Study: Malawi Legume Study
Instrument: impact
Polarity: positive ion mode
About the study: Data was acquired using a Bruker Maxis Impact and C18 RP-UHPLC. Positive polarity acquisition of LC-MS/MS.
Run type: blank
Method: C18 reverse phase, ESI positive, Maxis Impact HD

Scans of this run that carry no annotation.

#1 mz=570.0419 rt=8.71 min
<pre>
81.0336|69%,
99.0345|42%,
100.0838|42%,
131.1092|47%,
146.9086|42%,
147.1248|48%,
157.1086|42%,
174.0659|41%,
215.1455|42%,
230.8573|45%,
232.8956|42%,
284.2993|50%,
301.6964|41%,
305.8744|45%,
369.8062|64%,
400.7360|45%,
416.7753|52%,
422.9140|44%,
466.3082|44%,
480.7686|41%,
487.3578|44%,
496.8320|42%,
554.6145|48%,
565.6383|41%,
566.5742|78%,
567.3511|42%,
570.0400|100%
</pre>

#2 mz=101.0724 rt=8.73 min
<pre>
83.0842|9%,
98.0121|5%,
101.0708|100%
</pre>

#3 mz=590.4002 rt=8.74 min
<pre>
87.9761|7%,
90.9774|7%,
117.0894|15%,
162.9085|7%,
167.0677|7%,
174.1046|8%,
184.8919|16%,
185.8862|11%,
186.1277|7%,
208.1375|8%,
216.9159|10%,
225.1140|12%,
226.9494|23%,
247.8287|12%,
253.9200|7%,
283.2581|8%,
284.8156|10%,
295.9090|10%,
310.3069|15%,
314.2005|8%,
320.8619|12%,
352.8017|13%,
355.8023|7%,
362.9900|8%,
380.2466|10%,
412.7761|7%,
421.3622|7%,
424.7294|8%,
524.7843|7%,
587.4462|10%,
587.4896|8%,
587.5510|49%,
587.6791|7%,
588.3936|12%,
588.5584|31%,
590.4025|100%
</pre>

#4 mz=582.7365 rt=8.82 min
<pre>
80.9502|27%,
81.0309|65%,
117.0908|100%,
118.0938|23%,
137.1073|25%,
157.1001|16%,
175.1323|46%,
185.1158|20%,
186.1258|36%,
190.9071|18%,
215.1411|43%,
215.1644|25%,
244.1658|21%,
244.1965|21%,
251.1875|17%,
267.1775|15%,
273.1920|35%,
291.2212|27%,
292.2271|15%,
302.2092|21%,
302.6980|16%,
322.0140|16%,
371.2412|34%,
372.9729|19%,
409.7513|16%,
438.2981|21%,
535.5357|15%,
579.8942|20%
</pre>

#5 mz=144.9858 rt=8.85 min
<pre>
104.0469|5%,
121.9667|100%,
123.9649|3%,
131.9604|10%
</pre>

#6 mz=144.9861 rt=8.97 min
<pre>
121.9671|100%,
131.9617|16%
</pre>

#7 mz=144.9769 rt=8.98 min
<pre>
103.9571|4%,
121.9664|100%,
123.9629|5%,
131.9620|13%
</pre>

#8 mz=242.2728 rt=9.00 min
<pre>
90.9810|100%,
121.0998|69%,
162.0898|83%,
180.0943|83%,
184.8860|97%,
223.0876|83%,
226.8940|79%
</pre>

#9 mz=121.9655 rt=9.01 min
<pre>
107.0542|8%,
121.9657|100%
</pre>

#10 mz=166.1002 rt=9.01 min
<pre>
84.0459|4%,
124.0868|73%,
125.0843|24%,
126.0694|3%,
126.0849|3%,
148.0882|12%,
150.0630|6%,
166.0999|100%
</pre>

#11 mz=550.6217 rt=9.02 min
<pre>
132.9859|26%,
158.9647|28%,
184.8878|43%,
203.1217|46%,
216.9263|88%,
218.9205|29%,
226.9528|58%,
241.1142|31%,
249.8783|28%,
282.2914|37%,
283.2831|45%,
284.8057|43%,
296.2944|31%,
298.3496|100%,
315.2045|40%,
338.8429|43%,
370.0286|29%,
383.2136|35%,
385.2088|38%,
405.9976|31%,
464.2578|31%,
485.1949|32%,
508.1658|37%,
514.7703|26%,
516.1129|49%,
529.4962|29%,
530.3890|32%,
534.5186|40%,
545.8343|26%,
547.3635|43%,
547.4992|31%,
547.9852|40%,
548.3786|40%
</pre>

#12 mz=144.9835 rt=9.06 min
<pre>
104.0461|5%,
121.9666|100%,
131.9642|12%,
144.9822|30%
</pre>

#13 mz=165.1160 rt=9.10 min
<pre>
84.0313|5%,
84.0762|5%,
107.0583|3%,
123.0924|4%,
124.0870|100%,
125.0729|10%,
125.0900|12%,
147.0930|4%,
148.0910|4%,
165.1140|41%
</pre>

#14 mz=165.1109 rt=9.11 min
<pre>
83.0609|5%,
84.0458|4%,
107.0611|5%,
107.9705|3%,
119.9759|4%,
123.0921|4%,
124.0495|4%,
124.0881|100%,
125.0733|6%,
125.0934|10%,
126.0761|4%,
147.0874|3%,
148.0856|13%,
149.0741|7%,
165.1139|40%
</pre>

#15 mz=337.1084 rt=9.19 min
<pre>
107.9662|26%,
117.0737|27%,
121.0941|20%,
152.0066|22%,
169.0325|100%,
176.1167|29%,
200.1021|20%,
202.0420|21%,
209.0791|31%,
213.1170|25%,
221.1157|19%,
268.8466|21%,
272.1173|18%,
294.0324|34%,
321.3227|20%,
335.1803|51%
</pre>

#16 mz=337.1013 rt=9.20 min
<pre>
80.9482|2%,
107.0912|4%,
111.1189|2%,
117.0937|2%,
152.0068|2%,
164.9359|2%,
168.0306|2%,
169.0363|13%,
184.8876|5%,
185.1059|2%,
238.0558|2%,
249.0997|4%,
269.0636|3%,
291.1449|2%,
335.1717|4%,
337.1038|100%
</pre>

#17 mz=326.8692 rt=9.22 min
<pre>
87.9779|12%,
90.9772|100%,
130.0646|6%,
158.9626|54%,
159.9666|7%,
190.8914|7%,
191.0154|4%,
221.1182|5%,
243.8871|6%,
245.8910|7%,
259.8900|4%,
261.8939|4%,
263.8940|4%,
267.2731|4%,
279.9072|6%,
283.1529|4%,
286.9781|5%,
325.0773|6%,
325.2191|5%
</pre>

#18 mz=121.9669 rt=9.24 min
<pre>
107.0762|3%,
119.8326|6%,
121.9666|100%
</pre>

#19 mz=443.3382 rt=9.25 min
<pre>
80.9338|5%,
80.9498|6%,
90.9788|5%,
106.9717|4%,
107.9762|7%,
138.9100|6%,
148.0901|3%,
158.9647|7%,
171.0137|5%,
173.0805|5%,
182.8918|4%,
184.8914|6%,
202.9016|3%,
226.9570|4%,
259.0291|6%,
274.8308|5%,
284.9099|3%,
300.0997|6%,
300.8138|6%,
308.8932|4%,
310.8211|5%,
331.9494|7%,
379.2548|5%,
382.0196|3%,
399.2444|8%,
400.2433|6%,
436.9993|4%,
441.1874|3%,
441.3073|6%,
443.3335|100%
</pre>

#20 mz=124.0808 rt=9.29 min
<pre>
80.0490|44%,
83.0611|100%,
107.0585|69%
</pre>

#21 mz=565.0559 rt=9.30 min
<pre>
80.9494|22%,
90.9775|42%,
117.0895|12%,
158.9612|59%,
168.0486|10%,
171.0336|12%,
184.8897|16%,
186.9356|10%,
190.0015|10%,
204.9202|10%,
221.0806|9%,
226.9496|87%,
262.3099|13%,
280.8872|14%,
281.2941|25%,
282.2779|75%,
282.3116|11%,
283.2825|23%,
300.3056|15%,
310.3082|100%,
311.3114|26%,
327.3400|11%,
337.1126|18%,
352.7997|35%,
355.9776|10%,
362.9277|13%,
395.8617|10%,
420.2543|15%,
425.0804|10%,
431.1782|10%,
506.9908|15%,
516.2752|10%,
521.8444|12%,
562.3216|21%,
563.3724|32%,
565.0528|50%
</pre>

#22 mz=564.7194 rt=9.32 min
<pre>
87.9805|12%,
90.9776|31%,
151.0016|9%,
158.9710|11%,
170.0308|12%,
170.9763|12%,
183.9074|8%,
184.8940|18%,
195.9703|8%,
211.0474|8%,
214.1378|8%,
226.9507|67%,
231.0394|13%,
281.2938|15%,
282.2803|41%,
284.8153|26%,
299.3018|18%,
310.3089|100%,
311.3152|28%,
312.3155|8%,
322.8127|9%,
326.8770|10%,
327.3369|16%,
344.0829|12%,
350.8039|9%,
352.8027|11%,
427.2845|10%,
445.2029|8%,
496.9372|9%,
515.3142|10%,
522.9824|12%,
561.3303|18%,
561.4086|8%,
562.3338|32%,
562.3908|9%,
564.7183|64%
</pre>

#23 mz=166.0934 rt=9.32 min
<pre>
83.0605|4%,
84.0438|4%,
124.0867|100%,
125.0852|10%,
148.0866|15%,
149.0668|5%
</pre>

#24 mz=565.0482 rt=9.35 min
<pre>
82.9465|16%,
90.9758|50%,
107.9729|16%,
140.0697|12%,
158.9643|71%,
169.0312|17%,
184.8902|15%,
190.8986|19%,
195.9751|11%,
200.1108|11%,
205.0467|13%,
206.1418|17%,
216.9324|13%,
226.9492|98%,
281.3050|22%,
282.2796|68%,
283.2811|24%,
284.8174|22%,
299.2989|20%,
309.3291|38%,
310.3100|58%,
326.8737|24%,
327.3364|29%,
352.8029|16%,
353.7997|22%,
362.9326|16%,
384.9770|11%,
385.7520|11%,
462.9001|14%,
539.6666|12%,
558.3289|11%,
561.3281|14%,
562.3351|24%,
563.3703|61%,
563.4595|23%,
565.0526|100%
</pre>

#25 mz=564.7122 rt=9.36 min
<pre>
87.9769|8%,
90.9776|22%,
132.9878|16%,
145.1711|12%,
147.0153|8%,
158.9652|37%,
166.0732|8%,
185.8878|12%,
215.0704|12%,
218.9223|11%,
226.9520|47%,
230.9765|9%,
251.8858|9%,
259.9182|8%,
282.2466|8%,
282.2794|46%,
283.2823|8%,
291.1538|8%,
310.3091|100%,
311.3138|28%,
313.9173|7%,
327.3291|30%,
343.2272|8%,
362.9303|19%,
364.9358|10%,
394.8961|8%,
397.0196|10%,
410.7527|8%,
502.1955|11%,
515.6989|8%,
560.4859|12%,
561.3193|25%,
561.3702|25%,
562.2700|14%,
562.3494|23%,
564.7149|61%
</pre>

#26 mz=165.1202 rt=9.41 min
<pre>
97.0290|8%,
109.0373|8%,
119.9752|6%,
121.0812|5%,
124.0875|100%,
125.0672|5%,
129.9690|6%,
149.0953|7%,
151.0095|8%
</pre>

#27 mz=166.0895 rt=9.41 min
<pre>
83.0706|4%,
123.0921|4%,
124.0872|100%,
125.0730|19%,
148.0876|7%
</pre>

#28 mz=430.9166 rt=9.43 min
<pre>
90.9773|47%,
122.0188|5%,
135.0832|9%,
152.0105|6%,
158.9648|46%,
176.9763|5%,
184.8907|6%,
191.1785|6%,
209.8972|8%,
226.9538|100%,
227.9590|11%,
230.1387|5%,
261.1376|5%,
263.0102|8%,
271.0152|6%,
282.9778|5%,
296.9801|7%,
309.9651|5%,
336.1489|6%,
337.3220|6%,
348.7900|7%,
365.1316|6%,
388.9983|8%,
428.2275|9%,
428.2867|5%,
428.3194|7%,
429.2812|42%,
429.3130|29%
</pre>

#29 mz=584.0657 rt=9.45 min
<pre>
101.0732|15%,
132.9854|14%,
153.0518|14%,
177.1226|20%,
195.9717|36%,
218.9176|19%,
247.9698|14%,
248.8521|30%,
263.9570|39%,
282.9129|14%,
336.3550|19%,
355.0038|14%,
386.2658|17%,
399.9323|17%,
411.7661|17%,
414.9317|18%,
446.7171|19%,
446.7563|16%,
468.6982|17%,
472.7616|17%,
528.1066|14%,
531.3010|14%,
535.8975|14%,
540.3635|19%,
553.3713|15%,
559.3658|19%,
578.8344|29%,
581.1657|14%,
581.2942|25%,
582.2230|16%,
582.3595|40%,
582.3973|34%,
584.0645|100%
</pre>

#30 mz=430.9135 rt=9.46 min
<pre>
80.9476|8%,
90.9776|66%,
158.9472|8%,
158.9659|14%,
164.9568|7%,
181.0973|5%,
184.8860|7%,
192.9383|5%,
195.1322|8%,
226.9500|100%,
228.2486|7%,
258.8856|7%,
259.9154|5%,
260.9248|6%,
263.1285|5%,
269.0702|5%,
284.8071|5%,
285.0692|7%,
290.1042|5%,
293.0088|8%,
293.0854|8%,
294.9378|11%,
307.1148|7%,
357.1484|6%,
360.2185|5%,
364.9863|10%,
373.0764|8%,
373.1881|11%,
382.9202|6%,
401.2336|5%,
415.2316|10%,
428.3028|10%,
429.2136|6%,
429.2792|48%,
429.3214|19%
</pre>

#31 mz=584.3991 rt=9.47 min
<pre>
80.9492|23%,
82.9431|17%,
107.9645|9%,
123.0374|9%,
177.1097|10%,
184.8862|23%,
196.9840|9%,
200.1155|11%,
216.9142|11%,
226.9567|20%,
248.8576|14%,
265.1028|9%,
276.1336|10%,
294.9432|10%,
299.3106|15%,
331.9456|16%,
342.2109|10%,
346.9733|11%,
370.8402|9%,
399.2573|12%,
399.9236|11%,
435.1259|9%,
435.7801|9%,
450.9659|9%,
459.9855|9%,
490.9460|11%,
496.8989|10%,
509.8881|12%,
554.3498|10%,
577.0703|10%,
582.3696|73%,
582.4119|13%,
582.5640|10%,
582.8111|13%,
582.8764|67%,
584.3968|100%
</pre>

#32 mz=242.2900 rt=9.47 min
<pre>
96.9244|77%,
107.9671|94%,
179.9813|52%,
184.9778|100%,
203.0980|68%
</pre>

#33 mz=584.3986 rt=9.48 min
<pre>
80.9471|14%,
158.9610|12%,
162.9551|10%,
174.9470|12%,
184.8940|19%,
190.9044|10%,
216.0483|13%,
226.9507|12%,
248.8580|18%,
285.3091|10%,
287.0109|9%,
298.3481|11%,
310.8378|9%,
315.9371|9%,
348.9788|9%,
352.8547|11%,
352.8976|9%,
358.2469|11%,
372.2359|11%,
375.8751|11%,
411.3583|10%,
445.1476|13%,
447.1399|9%,
451.0369|10%,
469.2123|9%,
486.9379|17%,
494.8933|11%,
514.7627|14%,
525.4400|17%,
581.3642|13%,
581.7073|12%,
582.2728|9%,
582.3687|82%,
582.5751|9%,
582.8710|44%,
584.3982|100%
</pre>

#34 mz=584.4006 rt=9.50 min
<pre>
80.9491|17%,
147.0154|6%,
152.9643|7%,
157.0134|8%,
184.8923|14%,
190.8994|11%,
195.9784|9%,
215.1484|8%,
220.9419|7%,
235.1470|6%,
244.8460|7%,
248.8634|14%,
264.1576|6%,
295.1428|6%,
304.9587|6%,
326.9589|7%,
335.8401|6%,
345.9197|7%,
352.8985|6%,
414.9818|6%,
415.2938|8%,
416.8453|8%,
416.9780|6%,
448.8839|6%,
467.9163|8%,
494.8999|7%,
498.3178|9%,
518.9747|8%,
552.7082|6%,
576.6470|6%,
581.3806|7%,
582.3708|49%,
582.6964|6%,
582.8728|28%,
584.4006|100%
</pre>

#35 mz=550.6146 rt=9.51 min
<pre>
83.0837|14%,
190.9113|15%,
208.8877|12%,
212.0407|15%,
216.9207|59%,
219.0538|14%,
227.0351|13%,
234.8943|15%,
270.9919|18%,
277.1871|14%,
280.1855|19%,
283.0137|16%,
285.8157|14%,
291.1030|12%,
296.3401|23%,
298.3475|100%,
299.3440|15%,
326.8776|15%,
338.0362|14%,
344.2250|15%,
376.1471|13%,
380.8893|13%,
380.9060|17%,
385.8517|13%,
413.2267|13%,
414.0320|19%,
422.9995|16%,
431.3723|14%,
434.9589|13%,
475.7816|14%,
547.2477|15%,
547.4725|14%,
548.3004|15%,
548.3837|15%,
548.5745|15%,
548.6411|17%
</pre>

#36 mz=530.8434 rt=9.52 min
<pre>
80.9508|8%,
90.9792|10%,
101.0718|4%,
140.0720|4%,
158.9637|16%,
168.0335|4%,
184.8891|5%,
189.0973|3%,
190.9286|4%,
191.8795|4%,
191.8993|5%,
200.9542|4%,
206.0430|3%,
209.0076|3%,
216.9066|4%,
219.0652|4%,
226.9506|100%,
227.9514|9%,
234.0185|3%,
247.1025|4%,
259.0016|3%,
270.9777|5%,
290.9600|4%,
295.1080|3%,
313.9445|3%,
316.9662|8%,
337.1077|6%,
344.1566|4%,
362.9142|6%,
386.9834|4%,
396.8302|4%,
416.7760|5%,
444.8712|4%,
454.9688|4%,
516.4888|3%,
528.9981|5%
</pre>

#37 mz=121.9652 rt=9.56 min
<pre>
105.0688|8%,
119.0589|9%,
121.9663|100%
</pre>

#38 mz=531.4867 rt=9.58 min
<pre>
82.9476|3%,
87.9742|4%,
90.9608|3%,
90.9774|8%,
115.0611|4%,
158.9633|19%,
170.9628|4%,
184.8770|3%,
188.0679|3%,
190.8986|4%,
208.9183|5%,
226.2156|3%,
226.8880|4%,
226.9511|90%,
227.9594|4%,
246.0779|4%,
257.0522|3%,
261.0099|4%,
262.9332|4%,
294.9352|4%,
296.9896|4%,
317.8596|4%,
327.9698|3%,
362.9176|6%,
363.1085|3%,
363.9348|4%,
364.9259|5%,
395.1690|3%,
466.9462|5%,
471.0842|3%,
488.5448|3%,
491.2319|3%,
529.2573|4%,
529.3189|4%,
529.4098|4%,
531.4861|100%
</pre>

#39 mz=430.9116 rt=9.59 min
<pre>
80.9530|7%,
87.0462|6%,
90.9767|49%,
138.0668|8%,
158.9566|9%,
169.0371|4%,
184.8988|7%,
190.0050|5%,
190.9019|5%,
191.9075|7%,
204.9909|8%,
207.1145|5%,
216.9230|5%,
217.0456|7%,
226.9512|100%,
227.9593|6%,
250.8920|6%,
254.9590|6%,
262.9121|6%,
263.0249|5%,
293.0254|8%,
296.9773|4%,
301.2144|7%,
302.9578|5%,
304.9239|7%,
304.9897|4%,
306.8186|5%,
317.9638|4%,
320.8528|6%,
323.1378|7%,
428.0773|7%,
428.2985|11%,
429.1753|8%,
429.2670|14%,
429.3167|12%,
429.3668|5%
</pre>

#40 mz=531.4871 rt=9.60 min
<pre>
82.9375|2%,
90.9771|8%,
158.9625|5%,
190.0269|1%,
196.8599|1%,
200.9610|2%,
205.1217|1%,
206.8869|1%,
209.0400|2%,
216.9243|2%,
221.9668|1%,
226.9506|23%,
227.9532|4%,
228.9529|1%,
234.0283|1%,
260.0561|1%,
281.0020|2%,
281.1334|1%,
315.9653|1%,
321.2358|1%,
352.8020|1%,
361.1452|1%,
362.9337|2%,
367.1118|1%,
448.8026|1%,
454.9533|1%,
461.8939|1%,
495.2963|1%,
513.9822|1%,
516.7561|1%,
528.2433|1%,
529.2662|1%,
529.3782|1%,
529.4233|1%,
529.4615|2%,
531.4882|100%
</pre>
